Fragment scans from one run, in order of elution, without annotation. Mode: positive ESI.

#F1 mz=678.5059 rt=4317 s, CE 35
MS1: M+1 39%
266.157 9
284.226 37
304.365 21
323.669 5
340.282 10
357.190 29
358.274 21
359.135 12
377.415 10
422.453 28
440.284 30
443.299 6
450.244 79
468.029 58
478.229 18
493.418 9
495.266 23
496.591 16
527.234 13
537.288 19
594.621 15
622.476 4
633.390 10
634.791 11
641.390 97
642.340 21
659.952 100
660.776 6
661.408 6

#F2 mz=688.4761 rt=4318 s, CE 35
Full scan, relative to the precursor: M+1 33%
284.334 18
302.259 100
303.300 83
304.379 17

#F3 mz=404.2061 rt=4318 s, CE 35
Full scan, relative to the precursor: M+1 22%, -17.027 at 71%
387.117 100

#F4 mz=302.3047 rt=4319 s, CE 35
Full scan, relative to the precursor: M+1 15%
266.291 5
284.249 100

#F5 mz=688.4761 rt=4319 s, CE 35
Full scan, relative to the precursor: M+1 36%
284.342 18
285.288 13
302.236 100
303.290 92
304.357 10
671.472 7

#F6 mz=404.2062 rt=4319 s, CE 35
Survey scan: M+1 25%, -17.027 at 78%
355.203 5
387.022 100

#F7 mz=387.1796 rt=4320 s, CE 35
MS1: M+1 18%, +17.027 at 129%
118.998 9
126.952 20
136.897 6
144.979 10
233.017 22
245.031 12
263.023 63
265.069 26
281.035 100
340.406 6
367.968 6
369.187 19
378.212 5

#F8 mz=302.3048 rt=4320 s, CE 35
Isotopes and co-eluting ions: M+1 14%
284.258 100

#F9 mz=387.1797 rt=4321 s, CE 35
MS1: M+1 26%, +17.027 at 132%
118.973 21
126.999 20
137.060 5
144.931 5
203.137 6
223.152 6
232.941 26
245.044 9
262.935 80
265.070 24
281.031 100
369.272 20
378.340 6

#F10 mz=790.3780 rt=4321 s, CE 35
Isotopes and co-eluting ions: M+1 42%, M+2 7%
603.738 7
604.540 100

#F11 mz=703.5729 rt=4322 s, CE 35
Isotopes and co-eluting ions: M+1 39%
302.354 7
557.247 4
626.293 5
685.532 100

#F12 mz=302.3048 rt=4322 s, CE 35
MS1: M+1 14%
267.383 5
284.383 36
285.292 100

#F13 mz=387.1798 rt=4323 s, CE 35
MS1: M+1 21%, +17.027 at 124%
118.980 19
127.000 23
137.057 7
144.886 15
202.913 4
214.806 6
220.840 4
232.997 15
245.006 21
263.106 53
264.999 22
281.088 100
369.174 37

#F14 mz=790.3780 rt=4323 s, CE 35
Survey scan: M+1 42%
603.608 14
604.612 100
605.665 6
773.586 4

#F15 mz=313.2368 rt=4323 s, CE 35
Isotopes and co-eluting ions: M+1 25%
295.242 100

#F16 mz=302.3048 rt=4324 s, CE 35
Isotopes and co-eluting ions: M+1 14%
285.310 100

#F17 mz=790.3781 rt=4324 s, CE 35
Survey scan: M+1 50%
603.895 33
604.559 100
605.229 4

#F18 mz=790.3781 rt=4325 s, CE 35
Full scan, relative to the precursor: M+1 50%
268.900 4
353.396 17
446.389 5
471.396 10
507.321 7
519.759 9
524.545 7
603.778 32
604.654 22
605.608 100
641.097 4
662.481 8
679.508 12
692.446 16
717.430 5
731.676 14
745.155 10
769.551 15
773.327 26

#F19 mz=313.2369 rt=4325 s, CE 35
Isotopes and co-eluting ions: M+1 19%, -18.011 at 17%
295.185 100

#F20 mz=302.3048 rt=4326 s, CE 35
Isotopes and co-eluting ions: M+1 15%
284.284 39
285.282 100

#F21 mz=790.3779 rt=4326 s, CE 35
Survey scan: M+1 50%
488.293 5
531.619 5
603.589 8
604.862 7
605.627 100
606.672 8
626.512 10
646.572 5
773.211 10

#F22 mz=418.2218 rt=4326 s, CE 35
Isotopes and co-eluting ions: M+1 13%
281.078 5
369.227 5
387.127 100

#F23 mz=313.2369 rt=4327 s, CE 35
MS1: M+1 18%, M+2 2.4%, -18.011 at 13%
295.221 100

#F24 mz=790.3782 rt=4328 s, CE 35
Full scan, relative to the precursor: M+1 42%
341.397 14
418.358 5
420.435 7
460.103 29
526.066 5
589.338 7
590.768 27
603.459 5
604.948 20
605.586 100
606.437 5
660.168 5
662.326 12
671.297 14
685.737 5
711.455 6
716.540 21
763.594 17
769.604 38
772.549 17
773.623 24

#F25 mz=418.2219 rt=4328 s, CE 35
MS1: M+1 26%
281.165 5
369.188 5
387.109 100

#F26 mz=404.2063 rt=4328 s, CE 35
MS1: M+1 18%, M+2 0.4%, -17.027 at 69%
386.438 11
388.227 100

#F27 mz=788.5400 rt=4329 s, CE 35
603.478 100

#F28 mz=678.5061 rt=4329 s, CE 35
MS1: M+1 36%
285.074 28
293.083 31
355.715 10
367.357 60
375.003 40
379.461 66
405.940 34
421.155 34
422.172 34
450.553 47
451.544 79
463.429 28
468.243 12
471.521 28
476.315 28
478.031 26
478.775 40
481.419 21
495.560 96
496.810 34
513.528 29
532.330 42
547.857 41
605.488 35
661.167 100
662.210 24

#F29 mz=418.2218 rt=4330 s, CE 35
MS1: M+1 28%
281.088 5
369.142 5
387.151 100

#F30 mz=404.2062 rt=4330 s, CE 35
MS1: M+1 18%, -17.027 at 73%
388.204 100

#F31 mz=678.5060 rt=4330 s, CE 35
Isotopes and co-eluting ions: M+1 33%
317.304 9
327.267 20
349.418 25
375.853 23
387.291 41
393.395 33
422.494 28
449.325 10
450.146 98
451.398 31
455.555 58
458.436 25
462.990 10
468.682 8
479.585 17
492.273 26
496.365 31
541.542 19
559.323 46
561.400 21
601.175 32
602.419 13
604.318 20
637.497 9
643.277 27
651.483 82
660.776 100
661.775 19

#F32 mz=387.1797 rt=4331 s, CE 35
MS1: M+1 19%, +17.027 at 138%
118.958 11
119.974 12
126.923 47
128.020 8
137.109 6
144.948 10
156.912 4
173.054 5
206.951 5
214.895 6
232.975 22
234.001 30
245.109 10
246.114 17
263.033 52
263.964 75
265.081 25
266.225 36
281.077 100
282.147 77
283.322 4
298.242 5
370.090 74
371.274 8

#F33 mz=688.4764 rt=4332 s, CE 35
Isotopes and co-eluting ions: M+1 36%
284.268 15
302.338 100

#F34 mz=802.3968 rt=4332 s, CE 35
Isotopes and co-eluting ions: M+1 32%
478.145 5
538.334 12
556.309 100
586.345 25
604.288 7
622.354 6
640.407 5
730.429 6
748.281 21
766.330 40
784.295 94

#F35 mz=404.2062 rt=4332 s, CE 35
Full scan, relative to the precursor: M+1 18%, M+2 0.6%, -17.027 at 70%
386.379 8
388.248 100

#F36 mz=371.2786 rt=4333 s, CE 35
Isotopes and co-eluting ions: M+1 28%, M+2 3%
243.304 5
261.215 7
279.181 30
353.262 100

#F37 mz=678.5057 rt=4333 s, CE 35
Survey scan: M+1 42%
239.791 13
327.212 8
369.338 8
371.418 16
399.858 15
423.323 20
450.521 7
463.305 17
468.523 100
476.289 26
478.510 26
479.508 42
537.588 7
547.951 8
621.502 14
630.017 21
640.958 14
661.727 42

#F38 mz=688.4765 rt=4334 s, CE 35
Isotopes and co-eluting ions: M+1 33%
284.395 15
302.360 100

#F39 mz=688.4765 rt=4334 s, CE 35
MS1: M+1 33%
284.319 14
302.277 100
303.289 33

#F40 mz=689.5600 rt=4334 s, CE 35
302.290 100
303.368 23

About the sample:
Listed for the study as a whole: food metagenome, blank sample
MS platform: LTQ-FT (Thermo Fisher Scientific)
Sample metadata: organism: food metagenome; food: Bread
Title: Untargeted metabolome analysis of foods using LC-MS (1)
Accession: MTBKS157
